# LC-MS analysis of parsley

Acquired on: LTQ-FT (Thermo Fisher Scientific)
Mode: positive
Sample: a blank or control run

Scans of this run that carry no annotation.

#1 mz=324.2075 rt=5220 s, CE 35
[212.010,30]; [268.238,1000]

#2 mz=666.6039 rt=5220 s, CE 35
[248.902,107]; [277.791,250]; [301.297,108]; [332.141,74]; [356.225,76]; [362.348,93]
[421.902,83]; [517.546,188]; [518.538,100]; [536.248,341]; [539.709,108]; [578.562,146]
[592.365,285]; [604.382,125]; [606.378,414]; [608.244,149]; [616.726,119]; [618.230,110]
[620.358,132]; [630.949,440]; [648.402,1000]; [649.964,110]

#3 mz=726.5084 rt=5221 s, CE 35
[284.293,351]; [295.115,154]; [321.138,221]; [367.988,139]; [372.146,113]; [412.305,136]
[455.547,172]; [481.334,213]; [487.572,226]; [521.587,122]; [597.498,1000]; [598.260,182]
[600.484,216]; [607.323,264]; [610.368,251]; [637.619,125]; [649.648,144]; [665.114,130]
[668.617,167]; [682.233,395]; [708.462,619]; [709.239,326]

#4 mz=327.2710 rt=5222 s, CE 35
[122.973,24]; [132.947,23]; [174.930,103]; [176.988,42]; [183.113,35]; [215.061,73]
[229.199,57]; [249.149,35]; [250.947,254]; [252.957,342]; [255.151,102]; [257.287,26]
[263.138,25]; [271.131,26]; [283.170,44]; [287.150,26]; [293.192,41]; [297.298,55]
[301.194,54]; [309.357,38]; [311.197,1000]; [312.338,53]

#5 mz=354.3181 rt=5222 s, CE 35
[295.123,75]; [311.220,21]; [313.238,1000]; [318.129,24]; [326.115,25]; [331.235,356]
[336.278,780]

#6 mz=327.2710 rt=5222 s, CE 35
[128.974,21]; [129.944,21]; [156.093,21]; [214.064,97]; [228.210,39]; [249.247,26]
[250.169,66]; [251.981,28]; [282.203,59]; [292.139,43]; [297.083,23]; [310.162,1000]
[311.135,55]

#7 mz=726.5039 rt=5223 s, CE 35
[309.967,113]; [369.333,103]; [394.275,208]; [398.743,133]; [425.206,149]; [489.854,135]
[531.077,123]; [543.538,133]; [545.674,167]; [562.219,165]; [587.353,313]; [597.581,618]
[600.310,149]; [608.633,240]; [638.840,139]; [647.645,150]; [655.467,216]; [680.318,239]
[685.121,161]; [695.540,508]; [708.302,1000]; [709.411,578]

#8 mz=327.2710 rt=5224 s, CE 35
[111.021,21]; [122.927,29]; [136.982,49]; [174.924,87]; [176.893,25]; [183.044,61]
[186.878,35]; [214.969,34]; [250.894,119]; [252.991,210]; [255.187,160]; [269.081,27]
[283.076,59]; [293.280,29]; [309.259,39]; [311.238,1000]; [312.290,33]

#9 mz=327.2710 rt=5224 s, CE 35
[110.875,23]; [143.028,30]; [156.132,25]; [214.153,75]; [228.236,44]; [250.303,68]
[268.163,23]; [282.128,45]; [292.136,63]; [309.088,21]; [310.221,1000]; [311.102,50]

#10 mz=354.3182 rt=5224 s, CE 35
[129.116,31]; [295.289,59]; [313.277,1000]; [318.309,39]; [330.373,30]; [331.008,382]
[336.215,795]; [337.317,83]

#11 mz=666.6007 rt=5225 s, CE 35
[240.954,151]; [311.344,208]; [372.140,156]; [409.120,136]; [447.497,136]; [450.870,367]
[462.289,151]; [464.408,158]; [484.534,151]; [528.547,144]; [552.479,127]; [560.211,167]
[564.347,155]; [579.126,125]; [592.580,158]; [601.949,184]; [617.155,126]; [619.114,250]
[620.893,229]; [634.308,159]; [648.461,1000]; [649.465,477]

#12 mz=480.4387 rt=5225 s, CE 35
[213.834,121]; [282.143,182]; [314.935,236]; [330.342,227]; [341.095,300]; [345.223,224]
[351.307,141]; [367.319,289]; [368.173,420]; [379.389,202]; [392.470,149]; [408.406,111]
[413.338,136]; [419.750,242]; [422.261,334]; [424.350,166]; [434.130,214]; [444.378,218]
[445.241,135]; [457.079,144]; [462.285,1000]; [463.455,353]

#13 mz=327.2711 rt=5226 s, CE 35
[214.155,69]; [228.181,25]; [249.267,20]; [282.355,33]; [292.255,37]; [297.184,21]
[310.182,1000]; [311.153,47]

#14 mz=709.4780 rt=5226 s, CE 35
[231.224,31]; [313.254,33]; [317.392,31]; [323.184,47]; [348.963,26]; [357.382,25]
[405.083,30]; [409.146,36]; [463.705,97]; [479.294,24]; [495.366,27]; [501.355,29]
[535.492,32]; [537.341,37]; [561.439,41]; [596.986,90]; [597.606,1000]; [649.409,82]
[662.897,57]; [673.814,27]; [691.243,109]; [696.891,38]

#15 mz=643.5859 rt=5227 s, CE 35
[221.053,191]; [262.946,259]; [297.348,198]; [333.364,161]; [339.297,190]; [367.278,352]
[409.400,198]; [417.394,200]; [428.797,185]; [469.354,298]; [471.192,345]; [472.471,325]
[495.494,183]; [497.424,319]; [513.497,318]; [517.981,243]; [569.300,331]; [583.489,506]
[597.482,267]; [599.310,857]; [625.324,1000]; [625.953,187]

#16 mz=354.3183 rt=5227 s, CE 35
[129.092,26]; [295.196,42]; [313.160,1000]; [318.270,23]; [326.238,23]; [331.089,417]
[336.376,878]

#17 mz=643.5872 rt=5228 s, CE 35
[237.098,310]; [265.208,436]; [297.199,513]; [365.197,302]; [413.324,372]; [426.309,257]
[450.322,350]; [454.692,361]; [455.347,475]; [471.704,267]; [483.344,262]; [487.438,617]
[505.977,464]; [511.350,277]; [543.530,502]; [555.121,348]; [569.378,517]; [575.781,359]
[585.566,927]; [608.546,718]; [625.485,707]; [626.367,1000]

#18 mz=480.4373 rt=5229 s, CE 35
[170.959,111]; [209.854,150]; [254.290,209]; [266.004,96]; [267.167,65]; [297.284,126]
[334.370,87]; [337.250,101]; [347.133,87]; [376.283,132]; [392.331,299]; [398.971,84]
[406.298,91]; [420.250,144]; [423.348,152]; [429.226,72]; [433.945,264]; [440.128,163]
[442.211,90]; [444.822,66]; [462.318,1000]; [463.062,533]

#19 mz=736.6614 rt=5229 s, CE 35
[251.156,305]; [329.145,236]; [461.382,447]; [477.684,304]; [548.657,237]; [556.183,215]
[581.384,322]; [582.435,279]; [607.569,463]; [608.542,288]; [621.219,683]; [648.128,225]
[650.515,615]; [676.680,1000]; [679.424,304]; [687.993,273]; [692.484,471]; [700.509,613]
[718.081,495]; [718.723,598]; [719.502,382]; [727.090,214]

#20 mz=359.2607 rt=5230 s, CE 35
[120.903,34]; [123.101,31]; [130.905,35]; [145.073,58]; [148.104,51]; [175.165,24]
[189.130,24]; [196.774,36]; [247.199,26]; [251.301,146]; [254.927,56]; [265.264,86]
[271.223,54]; [285.269,31]; [323.231,31]; [328.123,30]; [340.664,219]; [341.293,1000]
[341.978,38]

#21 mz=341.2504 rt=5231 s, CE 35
[136.987,25]; [247.215,27]; [249.159,28]; [255.189,24]; [301.175,41]; [307.296,103]
[325.200,1000]

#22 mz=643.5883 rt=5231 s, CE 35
[281.347,333]; [297.010,308]; [307.115,234]; [321.215,484]; [337.134,240]; [351.411,305]
[392.764,272]; [453.234,312]; [483.253,318]; [493.427,188]; [496.397,182]; [505.385,189]
[513.062,328]; [539.156,202]; [569.349,217]; [570.256,183]; [571.115,335]; [585.635,270]
[596.061,200]; [597.428,200]; [599.397,588]; [625.585,1000]

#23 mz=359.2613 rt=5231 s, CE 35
[150.970,23]; [188.069,20]; [217.113,22]; [247.202,36]; [251.199,228]; [259.285,33]
[265.206,56]; [299.202,38]; [300.258,28]; [301.219,22]; [310.028,24]; [313.317,64]
[314.190,41]; [315.292,29]; [341.078,1000]; [341.784,22]

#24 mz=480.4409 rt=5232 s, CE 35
[145.827,95]; [279.311,99]; [306.066,117]; [319.076,98]; [322.288,223]; [336.206,159]
[353.381,109]; [369.272,88]; [378.370,196]; [386.982,83]; [406.065,83]; [408.407,86]
[415.700,203]; [417.248,152]; [423.503,123]; [431.367,188]; [434.348,179]; [444.401,171]
[445.168,132]; [448.337,88]; [462.319,1000]; [463.362,301]

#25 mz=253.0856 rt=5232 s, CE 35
[95.054,152]; [121.158,82]; [124.966,96]; [150.981,1000]; [158.964,70]; [167.096,63]
[168.928,124]; [175.130,97]; [176.953,103]; [179.022,188]; [185.127,63]; [193.229,227]
[195.064,238]; [197.197,199]; [211.021,112]; [211.886,130]; [217.157,332]; [225.262,186]
[231.955,69]; [234.105,219]; [235.227,687]; [238.093,207]

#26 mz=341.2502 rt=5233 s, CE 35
[120.985,59]; [135.006,32]; [142.977,21]; [169.080,23]; [173.185,25]; [183.071,26]
[187.100,27]; [245.206,36]; [247.260,60]; [299.113,28]; [305.319,48]; [323.207,1000]

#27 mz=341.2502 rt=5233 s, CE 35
[123.097,30]; [255.150,25]; [296.904,20]; [301.171,41]; [307.255,65]; [325.201,1000]

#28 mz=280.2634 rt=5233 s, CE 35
[109.144,69]; [114.030,30]; [121.094,43]; [128.032,44]; [137.020,53]; [149.033,94]
[150.944,38]; [156.067,30]; [161.117,46]; [179.094,38]; [184.117,51]; [189.120,42]
[193.043,65]; [194.056,64]; [222.127,45]; [236.039,63]; [245.247,595]; [249.104,151]
[252.188,68]; [262.256,240]; [263.183,1000]; [264.906,366]

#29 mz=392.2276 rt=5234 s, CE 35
[122.961,120]; [125.071,104]; [148.934,1000]; [150.049,663]; [165.173,140]; [166.900,423]
[168.115,235]; [169.111,125]; [199.164,97]; [261.269,102]; [264.126,129]; [280.059,185]
[288.969,93]; [312.301,298]; [323.307,110]; [334.250,358]; [335.388,210]; [346.365,121]
[357.261,163]; [361.215,110]; [374.145,825]; [375.158,309]

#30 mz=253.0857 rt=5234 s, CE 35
[109.014,88]; [129.005,73]; [137.124,138]; [139.128,68]; [139.983,60]; [151.006,978]
[152.112,82]; [153.187,56]; [155.156,78]; [168.978,62]; [171.060,55]; [177.158,152]
[179.104,127]; [192.998,134]; [194.200,82]; [195.139,323]; [197.111,109]; [209.189,63]
[211.207,165]; [217.027,361]; [225.047,223]; [235.227,1000]

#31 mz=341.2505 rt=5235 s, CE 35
[109.062,21]; [121.016,47]; [135.123,41]; [143.098,22]; [157.140,33]; [223.172,21]
[245.202,26]; [299.337,27]; [305.210,37]; [323.214,1000]

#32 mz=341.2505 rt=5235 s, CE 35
[123.120,34]; [247.199,32]; [301.182,29]; [307.169,82]; [325.191,1000]; [326.085,21]

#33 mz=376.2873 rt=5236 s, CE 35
[127.009,161]; [147.140,129]; [152.164,106]; [152.954,375]; [192.171,145]; [213.219,214]
[218.196,113]; [233.106,137]; [255.173,130]; [270.743,169]; [277.181,441]; [281.986,201]
[298.997,428]; [316.153,121]; [317.058,135]; [319.768,145]; [327.035,185]; [331.214,560]
[341.162,896]; [344.977,666]; [358.405,1000]; [359.076,574]

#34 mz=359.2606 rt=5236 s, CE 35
[133.051,43]; [149.116,24]; [151.056,35]; [173.056,47]; [231.287,21]; [233.116,43]
[251.266,205]; [300.227,29]; [301.132,45]; [305.287,22]; [313.149,47]; [314.944,36]
[316.069,31]; [323.160,53]; [341.267,1000]; [342.008,35]

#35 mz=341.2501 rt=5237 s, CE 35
[107.052,21]; [121.031,51]; [135.130,50]; [149.095,25]; [169.047,28]; [172.969,21]
[183.024,27]; [187.055,25]; [223.239,22]; [245.246,26]; [247.234,83]; [299.177,38]
[305.240,43]; [323.226,1000]

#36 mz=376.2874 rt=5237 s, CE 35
[128.978,194]; [131.983,90]; [134.150,181]; [153.000,112]; [154.804,103]; [157.112,84]
[166.916,73]; [188.865,72]; [195.164,158]; [208.042,103]; [218.167,95]; [221.085,81]
[223.225,76]; [287.164,72]; [291.263,112]; [298.817,175]; [326.809,320]; [330.194,135]
[331.137,143]; [340.666,634]; [358.399,1000]; [359.110,793]

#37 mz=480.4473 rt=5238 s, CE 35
[172.895,104]; [175.088,164]; [288.891,146]; [291.308,175]; [292.909,128]; [294.108,120]
[308.064,230]; [311.084,165]; [322.395,255]; [382.462,112]; [392.099,99]; [406.281,259]
[408.240,534]; [420.339,438]; [421.274,167]; [422.257,127]; [423.408,201]; [430.062,199]
[431.360,214]; [449.505,133]; [462.224,850]; [463.305,1000]

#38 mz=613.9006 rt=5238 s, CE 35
[209.149,884]; [237.030,356]; [313.151,759]; [325.391,417]; [351.273,506]; [369.349,358]
[383.095,688]; [397.257,607]; [410.697,751]; [413.116,356]; [465.261,376]; [482.974,648]
[496.861,568]; [525.405,778]; [539.478,884]; [553.421,780]; [561.194,409]; [569.304,910]
[578.512,842]; [585.714,480]; [595.216,997]; [596.373,1000]

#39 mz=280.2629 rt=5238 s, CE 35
[122.945,51]; [128.072,110]; [149.090,67]; [150.813,60]; [163.043,57]; [175.009,82]
[184.057,101]; [193.218,79]; [193.970,69]; [198.221,78]; [203.196,91]; [205.998,51]
[210.067,64]; [222.218,119]; [236.037,128]; [244.210,88]; [245.260,444]; [249.035,181]
[262.140,227]; [263.109,1000]; [264.084,118]; [265.043,255]

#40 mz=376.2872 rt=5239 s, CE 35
[108.991,115]; [123.019,63]; [135.045,82]; [139.156,76]; [142.992,123]; [170.028,98]
[173.130,194]; [184.968,177]; [232.731,63]; [294.733,95]; [317.306,80]; [320.381,138]
[327.154,134]; [340.681,287]; [341.344,125]; [343.269,142]; [344.036,238]; [345.115,149]
[352.876,94]; [356.314,114]; [358.401,1000]; [359.293,125]

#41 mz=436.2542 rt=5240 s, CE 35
[168.913,46]; [178.925,49]; [183.107,38]; [236.223,40]; [278.262,45]; [299.155,95]
[321.375,87]; [345.211,53]; [357.381,49]; [374.421,158]; [376.194,171]; [379.349,43]
[390.479,123]; [392.200,61]; [400.352,172]; [401.295,96]; [404.871,115]; [406.358,34]
[413.133,63]; [417.299,63]; [418.372,1000]; [419.257,175]

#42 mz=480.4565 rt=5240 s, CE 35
[167.183,86]; [176.943,133]; [279.220,97]; [307.247,107]; [311.169,96]; [322.218,119]
[337.151,142]; [344.310,119]; [347.272,111]; [380.192,183]; [382.424,148]; [392.365,124]
[419.196,118]; [420.319,161]; [422.274,184]; [432.365,150]; [434.388,209]; [436.064,143]
[445.427,96]; [448.834,205]; [462.216,1000]; [463.121,331]

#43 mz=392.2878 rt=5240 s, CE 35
[149.009,1000]; [149.985,485]; [159.180,100]; [166.837,148]; [167.878,74]; [186.954,61]
[197.114,56]; [200.832,60]; [208.227,51]; [279.126,250]; [305.048,87]; [322.249,63]
[331.360,75]; [332.208,99]; [334.399,229]; [343.186,61]; [346.198,242]; [356.216,112]
[357.209,221]; [374.201,449]; [375.306,353]; [384.014,126]

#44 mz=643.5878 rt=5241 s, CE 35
[279.735,369]; [284.352,195]; [294.965,200]; [300.987,193]; [302.120,208]; [322.271,251]
[328.243,200]; [347.406,238]; [348.729,194]; [358.030,378]; [371.163,208]; [397.213,592]
[487.953,257]; [498.126,473]; [544.857,240]; [545.489,202]; [569.144,194]; [570.035,655]
[598.241,317]; [626.437,1000]; [627.270,948]; [628.902,428]

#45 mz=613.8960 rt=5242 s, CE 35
[243.293,255]; [296.966,291]; [309.356,854]; [311.179,239]; [325.102,425]; [326.288,286]
[367.311,428]; [399.123,372]; [406.668,416]; [425.286,246]; [441.396,447]; [466.477,303]
[481.059,362]; [483.115,350]; [498.080,226]; [524.567,349]; [525.513,363]; [553.278,769]
[555.325,263]; [581.480,301]; [595.326,1000]; [596.426,613]

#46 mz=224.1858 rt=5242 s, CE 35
[182.865,1000]; [200.843,42]; [207.054,303]; [207.975,42]

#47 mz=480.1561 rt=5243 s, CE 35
[164.970,231]; [246.937,212]; [249.314,230]; [277.157,161]; [279.310,175]; [307.362,314]
[309.189,192]; [322.343,165]; [340.364,302]; [349.146,146]; [352.747,163]; [375.256,177]
[417.241,355]; [418.261,364]; [419.351,400]; [420.220,245]; [421.195,914]; [422.461,241]
[433.498,168]; [461.383,1000]; [462.251,391]; [462.864,378]

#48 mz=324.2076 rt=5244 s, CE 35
[212.119,23]; [268.211,1000]

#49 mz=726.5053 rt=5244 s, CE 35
[279.272,120]; [319.362,161]; [326.118,207]; [336.383,276]; [367.177,111]; [417.047,132]
[435.819,173]; [452.043,252]; [478.212,164]; [510.301,125]; [541.217,143]; [552.739,132]
[558.179,252]; [578.697,132]; [597.667,487]; [647.992,173]; [666.315,332]; [668.607,172]
[695.033,250]; [708.392,1000]; [709.320,696]; [709.975,134]

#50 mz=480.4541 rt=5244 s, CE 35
[185.238,88]; [234.209,123]; [305.253,173]; [309.244,104]; [322.172,88]; [337.167,103]
[355.067,87]; [367.963,84]; [374.394,149]; [381.151,134]; [393.293,84]; [418.315,146]
[420.080,326]; [421.053,199]; [422.134,170]; [431.039,106]; [433.902,99]; [437.024,131]
[439.057,96]; [445.288,227]; [462.198,1000]; [463.261,610]

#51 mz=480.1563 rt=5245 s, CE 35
[207.034,163]; [279.220,498]; [321.220,168]; [340.235,200]; [348.295,141]; [349.210,197]
[362.330,148]; [364.441,199]; [365.394,283]; [377.979,136]; [391.439,518]; [392.414,172]
[397.258,130]; [400.285,153]; [405.012,118]; [417.370,209]; [420.419,462]; [421.413,302]
[434.523,236]; [444.238,310]; [461.474,1000]; [462.525,909]

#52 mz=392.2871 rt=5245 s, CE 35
[112.987,66]; [122.873,68]; [148.886,1000]; [150.012,233]; [167.891,63]; [187.074,83]
[229.111,63]; [280.281,47]; [287.053,52]; [290.004,44]; [296.976,54]; [300.919,56]
[304.238,48]; [335.367,132]; [340.957,67]; [342.957,267]; [351.341,58]; [356.840,186]
[361.203,93]; [362.651,99]; [374.383,369]; [375.273,265]

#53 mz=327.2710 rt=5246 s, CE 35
[131.031,28]; [136.880,29]; [143.025,33]; [145.035,25]; [157.119,30]; [171.143,26]
[181.180,58]; [183.052,64]; [197.169,58]; [215.217,43]; [229.117,39]; [239.122,35]
[249.217,35]; [251.043,176]; [252.920,276]; [255.111,99]; [271.012,24]; [283.082,71]
[297.354,57]; [309.044,25]; [311.138,1000]; [312.264,51]

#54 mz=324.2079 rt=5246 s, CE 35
[212.073,34]; [268.118,1000]

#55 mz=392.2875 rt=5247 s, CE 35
[113.020,127]; [123.125,217]; [124.847,117]; [148.972,1000]; [150.017,445]; [167.070,87]
[168.008,135]; [237.996,83]; [279.002,136]; [280.039,149]; [305.290,108]; [313.868,80]
[316.224,85]; [332.195,115]; [334.290,59]; [343.086,71]; [346.222,104]; [347.309,80]
[350.793,118]; [356.967,145]; [374.291,800]; [375.379,89]

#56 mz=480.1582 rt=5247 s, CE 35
[162.883,186]; [205.255,347]; [250.250,214]; [259.312,338]; [277.153,159]; [307.162,397]
[367.433,165]; [375.258,203]; [376.282,150]; [404.292,208]; [417.173,374]; [419.250,559]
[421.413,743]; [422.257,693]; [433.166,173]; [434.073,269]; [444.508,181]; [445.304,253]
[448.092,151]; [461.422,870]; [462.319,1000]; [463.156,256]

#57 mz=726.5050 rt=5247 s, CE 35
[239.247,71]; [242.245,126]; [310.014,75]; [392.353,87]; [410.354,75]; [423.344,57]
[433.161,157]; [479.584,59]; [534.510,60]; [561.599,57]; [597.464,1000]; [611.329,110]
[613.630,102]; [626.040,56]; [666.585,75]; [680.203,67]; [681.618,135]; [691.457,56]
[706.521,64]; [708.184,800]; [709.287,961]; [720.260,109]

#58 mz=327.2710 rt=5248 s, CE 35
[123.087,24]; [144.050,25]; [146.144,28]; [174.939,82]; [177.051,39]; [181.172,27]
[183.091,41]; [185.161,28]; [197.017,46]; [229.131,48]; [246.840,24]; [249.141,42]
[250.919,130]; [252.963,239]; [255.129,99]; [268.979,33]; [283.135,61]; [297.322,48]
[311.138,1000]; [312.175,65]

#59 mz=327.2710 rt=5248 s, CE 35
[128.851,21]; [155.151,21]; [158.067,22]; [213.070,22]; [214.132,79]; [228.166,39]
[248.924,36]; [250.174,70]; [282.127,38]; [292.289,55]; [310.197,1000]; [311.147,49]

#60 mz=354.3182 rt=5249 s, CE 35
[128.953,27]; [278.312,30]; [295.189,96]; [313.203,1000]; [330.675,89]; [331.286,356]
[336.251,828]
